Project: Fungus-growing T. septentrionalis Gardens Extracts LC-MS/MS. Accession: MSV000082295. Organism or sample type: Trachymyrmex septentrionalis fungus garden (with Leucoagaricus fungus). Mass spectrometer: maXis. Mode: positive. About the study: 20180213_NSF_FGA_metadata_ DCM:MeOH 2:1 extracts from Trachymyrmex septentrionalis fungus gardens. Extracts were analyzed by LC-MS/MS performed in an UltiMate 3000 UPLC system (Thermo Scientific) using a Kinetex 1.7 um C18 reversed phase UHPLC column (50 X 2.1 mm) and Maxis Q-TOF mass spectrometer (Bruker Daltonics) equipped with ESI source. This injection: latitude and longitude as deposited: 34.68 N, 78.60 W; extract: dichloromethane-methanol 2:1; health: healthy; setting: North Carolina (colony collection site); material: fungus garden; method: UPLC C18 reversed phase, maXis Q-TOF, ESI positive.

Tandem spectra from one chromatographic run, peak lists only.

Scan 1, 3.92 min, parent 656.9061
| Product m/z | I |
| --- | --- |
| 102.0739 | 6 |
| 117.0897 | 11 |
| 130.0916 | 5 |
| 131.0725 | 9 |
| 133.0875 | 88 |
| 134.0910 | 13 |
| 155.1016 | 10 |
| 166.0926 | 8 |
| 175.0929 | 12 |
| 177.1136 | 100 |
| 178.1190 | 8 |
| 199.1270 | 7 |
| 219.1242 | 8 |
| 221.1359 | 26 |
| 265.1564 | 6 |
| 283.1722 | 8 |
| 309.1832 | 8 |
| 343.9237 | 6 |

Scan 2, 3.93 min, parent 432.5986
| Product m/z | I |
| --- | --- |
| 102.0671 | 12 |
| 110.0625 | 14 |
| 113.0576 | 23 |
| 124.0809 | 67 |
| 133.0873 | 100 |
| 133.1168 | 12 |
| 134.0902 | 20 |
| 159.1168 | 12 |
| 177.1144 | 41 |
| 182.0652 | 13 |
| 196.0802 | 13 |
| 219.1208 | 11 |
| 221.1396 | 14 |
| 238.1385 | 13 |
| 277.9474 | 15 |
| 290.1387 | 11 |
| 324.1198 | 12 |
| 387.2246 | 13 |

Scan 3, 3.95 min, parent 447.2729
| Product m/z | I |
| --- | --- |
| 102.0726 | 22 |
| 120.0786 | 9 |
| 124.0840 | 12 |
| 131.0712 | 6 |
| 133.0875 | 100 |
| 134.0901 | 15 |
| 137.0651 | 7 |
| 159.1064 | 9 |
| 161.0621 | 6 |
| 169.0078 | 7 |
| 177.1134 | 18 |
| 178.1190 | 9 |
| 207.0319 | 5 |
| 229.1253 | 6 |
| 233.0835 | 5 |
| 267.0576 | 5 |
| 319.1240 | 7 |
| 437.2375 | 5 |

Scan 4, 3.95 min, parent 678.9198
| Product m/z | I |
| --- | --- |
| 102.0701 | 12 |
| 131.0732 | 15 |
| 133.0881 | 100 |
| 144.0757 | 7 |
| 155.1013 | 8 |
| 177.1149 | 40 |
| 188.1158 | 8 |
| 219.1262 | 4 |
| 221.1399 | 18 |
| 239.1539 | 5 |
| 265.1694 | 5 |
| 283.1748 | 5 |
| 397.2399 | 5 |

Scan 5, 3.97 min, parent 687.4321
| Product m/z | I |
| --- | --- |
| 117.0934 | 14 |
| 131.0745 | 11 |
| 133.0879 | 100 |
| 144.0749 | 14 |
| 146.0930 | 10 |
| 155.1001 | 12 |
| 166.0886 | 19 |
| 175.0994 | 15 |
| 177.1132 | 81 |
| 188.1033 | 14 |
| 199.1351 | 8 |
| 210.1153 | 10 |
| 309.1919 | 13 |
| 377.0164 | 9 |
| 595.3212 | 11 |
| 602.0236 | 10 |
| 639.5013 | 9 |
| 681.3981 | 11 |

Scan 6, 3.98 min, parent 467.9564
| Product m/z | I |
| --- | --- |
| 102.0699 | 44 |
| 122.0651 | 11 |
| 124.0788 | 16 |
| 131.0634 | 17 |
| 133.0857 | 100 |
| 134.0883 | 21 |
| 157.0811 | 7 |
| 175.0845 | 13 |
| 177.1138 | 67 |
| 186.8355 | 7 |
| 193.1693 | 8 |
| 199.0935 | 7 |
| 221.1437 | 18 |
| 224.0769 | 7 |
| 239.1440 | 7 |
| 254.1538 | 8 |
| 391.2032 | 7 |
| 437.2333 | 11 |

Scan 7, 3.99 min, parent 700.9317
| Product m/z | I |
| --- | --- |
| 102.0687 | 27 |
| 124.0821 | 13 |
| 133.0862 | 100 |
| 134.0901 | 16 |
| 175.0957 | 18 |
| 177.1130 | 88 |
| 178.1134 | 16 |
| 219.1268 | 20 |
| 221.1357 | 57 |
| 226.1250 | 14 |
| 252.2702 | 16 |
| 266.1588 | 17 |
| 309.1910 | 15 |
| 326.1118 | 13 |
| 328.7842 | 14 |
| 605.9591 | 15 |
| 641.0045 | 13 |
| 644.0072 | 67 |

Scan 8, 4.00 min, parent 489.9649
| Product m/z | I |
| --- | --- |
| 130.0482 | 8 |
| 133.0881 | 100 |
| 152.0763 | 7 |
| 161.0649 | 7 |
| 174.0759 | 10 |
| 177.1147 | 54 |
| 188.1088 | 12 |
| 221.1404 | 15 |
| 262.1212 | 10 |
| 265.1631 | 7 |
| 277.0904 | 7 |
| 287.1393 | 7 |
| 306.1636 | 9 |
| 349.1830 | 8 |
| 350.1321 | 7 |
| 393.2037 | 12 |
| 437.2336 | 7 |
| 479.2440 | 9 |

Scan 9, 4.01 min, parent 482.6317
| Product m/z | I |
| --- | --- |
| 124.0806 | 14 |
| 131.0716 | 10 |
| 133.0869 | 100 |
| 144.0801 | 17 |
| 175.0975 | 28 |
| 177.1103 | 49 |
| 187.1469 | 11 |
| 196.0806 | 19 |
| 207.0267 | 12 |
| 221.1330 | 15 |
| 243.0954 | 11 |
| 309.1103 | 11 |
| 321.1227 | 10 |
| 372.1856 | 11 |
| 375.1982 | 16 |
| 389.0824 | 12 |
| 413.2724 | 11 |
| 437.2442 | 16 |

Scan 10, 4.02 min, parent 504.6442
| Product m/z | I |
| --- | --- |
| 102.0706 | 28 |
| 117.0900 | 8 |
| 119.9454 | 9 |
| 133.0881 | 82 |
| 144.0799 | 35 |
| 161.1140 | 8 |
| 166.0944 | 18 |
| 177.1133 | 100 |
| 221.1367 | 22 |
| 232.1303 | 9 |
| 233.0699 | 9 |
| 264.0354 | 9 |
| 265.1602 | 19 |
| 283.1741 | 12 |
| 309.1943 | 13 |
| 470.1999 | 9 |
| 481.2643 | 18 |
| 482.2706 | 9 |

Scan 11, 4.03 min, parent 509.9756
| Product m/z | I |
| --- | --- |
| 102.0681 | 11 |
| 124.0804 | 11 |
| 131.0711 | 15 |
| 133.0876 | 100 |
| 134.0797 | 8 |
| 144.0772 | 21 |
| 166.0894 | 28 |
| 177.1129 | 83 |
| 178.1176 | 8 |
| 188.1055 | 15 |
| 196.0884 | 11 |
| 212.1390 | 8 |
| 221.1358 | 27 |
| 303.1513 | 8 |
| 393.2060 | 9 |
| 438.2502 | 9 |
| 481.2686 | 16 |

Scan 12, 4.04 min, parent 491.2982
| Product m/z | I |
| --- | --- |
| 99.9909 | 12 |
| 121.0429 | 18 |
| 124.0829 | 15 |
| 131.0750 | 10 |
| 133.0876 | 100 |
| 136.8899 | 10 |
| 170.0282 | 10 |
| 176.0963 | 12 |
| 177.1124 | 49 |
| 200.0384 | 12 |
| 222.1415 | 19 |
| 227.1043 | 10 |
| 254.0815 | 10 |
| 267.1747 | 14 |
| 276.1525 | 11 |
| 419.2246 | 10 |
| 437.2389 | 10 |
| 489.3014 | 22 |

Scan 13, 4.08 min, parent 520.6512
| Product m/z | I |
| --- | --- |
| 102.0690 | 24 |
| 124.0818 | 15 |
| 131.0751 | 15 |
| 133.0852 | 100 |
| 166.0908 | 14 |
| 177.1119 | 25 |
| 179.1153 | 6 |
| 214.0506 | 8 |
| 221.1452 | 11 |
| 236.0647 | 9 |
| 255.0643 | 9 |
| 283.1691 | 6 |
| 302.1099 | 8 |
| 319.1841 | 7 |
| 350.1758 | 7 |
| 497.2689 | 7 |
| 502.7500 | 6 |
| 510.7297 | 7 |

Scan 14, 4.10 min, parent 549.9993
| Product m/z | I |
| --- | --- |
| 102.0683 | 22 |
| 111.0791 | 5 |
| 113.0588 | 6 |
| 124.0829 | 20 |
| 131.0713 | 12 |
| 133.0881 | 100 |
| 134.0896 | 7 |
| 144.0800 | 6 |
| 146.0991 | 8 |
| 157.0857 | 5 |
| 174.0742 | 13 |
| 177.1145 | 53 |
| 221.1412 | 10 |
| 243.1230 | 6 |
| 265.1656 | 11 |
| 284.1405 | 5 |
| 309.1942 | 11 |
| 435.2228 | 6 |

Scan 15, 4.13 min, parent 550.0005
| Product m/z | I |
| --- | --- |
| 102.0691 | 35 |
| 133.0886 | 100 |
| 134.0900 | 25 |
| 146.0934 | 29 |
| 155.0994 | 31 |
| 175.0962 | 18 |
| 177.0735 | 21 |
| 177.1084 | 70 |
| 183.0990 | 16 |
| 188.1024 | 19 |
| 208.1423 | 19 |
| 239.1487 | 16 |
| 277.0975 | 16 |
| 283.1793 | 16 |
| 293.1830 | 18 |
| 296.0593 | 15 |
| 442.7332 | 22 |
| 461.0125 | 18 |

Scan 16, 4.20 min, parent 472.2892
| Product m/z | I |
| --- | --- |
| 124.0812 | 27 |
| 133.0833 | 100 |
| 144.0776 | 18 |
| 147.0465 | 13 |
| 166.0726 | 18 |
| 168.1060 | 11 |
| 175.0961 | 18 |
| 177.1118 | 47 |
| 178.1130 | 14 |
| 191.0451 | 10 |
| 240.1254 | 11 |
| 260.1339 | 16 |
| 284.1902 | 12 |
| 349.1833 | 15 |
| 420.9976 | 10 |
| 428.8950 | 19 |
| 437.2450 | 17 |
| 439.4999 | 11 |

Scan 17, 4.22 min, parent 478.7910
| Product m/z | I |
| --- | --- |
| 102.0645 | 14 |
| 111.0753 | 15 |
| 113.0572 | 6 |
| 115.0773 | 7 |
| 124.0849 | 7 |
| 133.0864 | 100 |
| 159.0519 | 9 |
| 174.0732 | 7 |
| 177.1164 | 17 |
| 221.1404 | 12 |
| 259.0874 | 8 |
| 283.1628 | 7 |
| 318.0027 | 10 |
| 381.7032 | 6 |
| 385.1379 | 7 |
| 394.2115 | 7 |
| 403.2055 | 6 |
| 447.4862 | 6 |

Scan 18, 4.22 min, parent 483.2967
| Product m/z | I |
| --- | --- |
| 133.0884 | 100 |
| 139.0607 | 19 |
| 141.0090 | 15 |
| 146.0900 | 22 |
| 152.0605 | 20 |
| 163.0078 | 19 |
| 174.0671 | 21 |
| 177.1106 | 52 |
| 189.0443 | 15 |
| 194.2429 | 15 |
| 221.1318 | 17 |
| 233.0700 | 17 |
| 265.1639 | 22 |
| 283.1766 | 23 |
| 303.1115 | 16 |
| 306.1833 | 16 |
| 314.1403 | 18 |
| 481.2628 | 20 |

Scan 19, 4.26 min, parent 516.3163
| Product m/z | I |
| --- | --- |
| 102.0710 | 34 |
| 113.0645 | 5 |
| 117.0915 | 8 |
| 124.0804 | 9 |
| 133.0876 | 100 |
| 144.1243 | 8 |
| 155.1046 | 9 |
| 157.0885 | 5 |
| 168.1046 | 5 |
| 177.1141 | 60 |
| 178.1217 | 6 |
| 221.1346 | 7 |
| 222.1431 | 5 |
| 223.1366 | 6 |
| 349.2032 | 9 |
| 393.2060 | 6 |
| 481.2631 | 8 |
| 482.2553 | 8 |

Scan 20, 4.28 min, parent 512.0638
| Product m/z | I |
| --- | --- |
| 111.0764 | 24 |
| 115.0760 | 17 |
| 129.0527 | 17 |
| 133.0856 | 100 |
| 134.0926 | 17 |
| 147.0395 | 19 |
| 152.0545 | 14 |
| 166.0945 | 21 |
| 167.1011 | 16 |
| 175.0899 | 15 |
| 177.1153 | 66 |
| 178.1141 | 14 |
| 190.0750 | 16 |
| 261.0985 | 17 |
| 264.1568 | 16 |
| 277.1578 | 18 |
| 365.1619 | 16 |
| 471.2568 | 19 |

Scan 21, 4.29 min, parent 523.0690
| Product m/z | I |
| --- | --- |
| 102.0700 | 17 |
| 113.0596 | 21 |
| 124.0826 | 25 |
| 131.0719 | 12 |
| 133.0875 | 100 |
| 134.1161 | 10 |
| 159.1053 | 11 |
| 174.0739 | 10 |
| 175.0899 | 11 |
| 177.1125 | 85 |
| 179.0281 | 9 |
| 284.1953 | 8 |
| 305.1559 | 9 |
| 313.0334 | 10 |
| 372.1862 | 8 |
| 393.1969 | 12 |
| 476.2818 | 8 |
| 479.2474 | 9 |

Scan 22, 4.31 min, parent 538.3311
| Product m/z | I |
| --- | --- |
| 99.9889 | 7 |
| 102.0695 | 8 |
| 124.0816 | 10 |
| 131.0706 | 7 |
| 133.0869 | 100 |
| 146.0945 | 7 |
| 166.0907 | 6 |
| 177.1138 | 50 |
| 178.1187 | 11 |
| 190.1178 | 6 |
| 196.0835 | 8 |
| 211.0684 | 7 |
| 221.1382 | 14 |
| 351.1105 | 7 |
| 375.1956 | 7 |
| 381.1945 | 6 |
| 393.2087 | 10 |
| 520.0620 | 6 |

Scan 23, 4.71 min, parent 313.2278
| Product m/z | I |
| --- | --- |
| 175.0860 | 33 |
| 231.1108 | 8 |
| 231.1527 | 100 |
| 232.1511 | 17 |
| 313.2279 | 35 |

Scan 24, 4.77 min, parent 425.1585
| Product m/z | I |
| --- | --- |
| 106.0732 | 13 |
| 107.0507 | 13 |
| 119.0489 | 14 |
| 148.1314 | 10 |
| 155.0031 | 12 |
| 197.0109 | 12 |
| 205.0449 | 10 |
| 209.0275 | 9 |
| 228.9052 | 13 |
| 239.1405 | 12 |
| 247.1821 | 9 |
| 269.1635 | 11 |
| 279.0319 | 10 |
| 288.1223 | 9 |
| 293.1680 | 11 |
| 316.1501 | 10 |
| 418.0879 | 9 |
| 425.1587 | 100 |

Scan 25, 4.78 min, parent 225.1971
| Product m/z | I |
| --- | --- |
| 100.1142 | 21 |
| 143.0310 | 3 |
| 143.0940 | 3 |
| 143.1189 | 64 |
| 144.1205 | 6 |
| 188.9921 | 3 |
| 206.0748 | 3 |
| 225.1994 | 100 |

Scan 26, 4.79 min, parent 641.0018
| Product m/z | I |
| --- | --- |
| 102.0697 | 32 |
| 124.0801 | 31 |
| 133.0886 | 97 |
| 146.0937 | 34 |
| 166.0387 | 14 |
| 177.1124 | 53 |
| 178.1206 | 17 |
| 205.0790 | 16 |
| 226.2093 | 13 |
| 241.1189 | 14 |
| 243.1289 | 14 |
| 291.1965 | 13 |
| 318.0419 | 12 |
| 393.2140 | 16 |
| 442.1661 | 13 |
| 517.9952 | 14 |
| 602.0251 | 100 |
| 640.9974 | 23 |

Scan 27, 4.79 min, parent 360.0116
| Product m/z | I |
| --- | --- |
| 128.0734 | 11 |
| 137.1235 | 8 |
| 145.0338 | 9 |
| 153.1083 | 8 |
| 162.0771 | 11 |
| 162.1311 | 100 |
| 179.1045 | 9 |
| 181.1215 | 10 |
| 217.0420 | 11 |
| 247.0358 | 13 |
| 251.1272 | 9 |
| 254.9170 | 13 |
| 269.1054 | 8 |
| 270.2389 | 10 |
| 273.1433 | 9 |
| 279.1515 | 16 |
| 319.1055 | 10 |
| 345.1238 | 8 |

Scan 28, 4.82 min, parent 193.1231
| Product m/z | I |
| --- | --- |
| 106.0699 | 20 |
| 107.0545 | 38 |
| 110.9703 | 13 |
| 115.0569 | 17 |
| 135.0461 | 14 |
| 136.0475 | 16 |
| 137.0627 | 100 |
| 151.9846 | 10 |
| 166.9982 | 14 |
| 193.1240 | 31 |

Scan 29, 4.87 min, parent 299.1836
| Product m/z | I |
| --- | --- |
| 111.0842 | 15 |
| 158.0658 | 20 |
| 167.1484 | 15 |
| 171.0478 | 16 |
| 182.1180 | 16 |
| 189.0459 | 23 |
| 191.0527 | 16 |
| 203.1116 | 19 |
| 203.1496 | 11 |
| 237.0992 | 15 |
| 239.0980 | 21 |
| 239.1651 | 21 |
| 240.0363 | 7 |
| 275.2635 | 11 |
| 279.1005 | 18 |
| 282.0597 | 27 |
| 283.0127 | 16 |
| 299.1844 | 100 |

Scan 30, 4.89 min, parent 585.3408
| Product m/z | I |
| --- | --- |
| 101.0594 | 8 |
| 102.0679 | 9 |
| 115.0415 | 14 |
| 123.1175 | 8 |
| 132.0536 | 11 |
| 133.0871 | 17 |
| 159.0730 | 21 |
| 176.0978 | 19 |
| 202.1087 | 14 |
| 216.1261 | 100 |
| 217.1245 | 16 |
| 324.2126 | 9 |
| 335.0262 | 9 |
| 371.2314 | 13 |
| 372.2361 | 8 |
| 402.1858 | 8 |
| 455.9952 | 8 |
| 558.0266 | 25 |
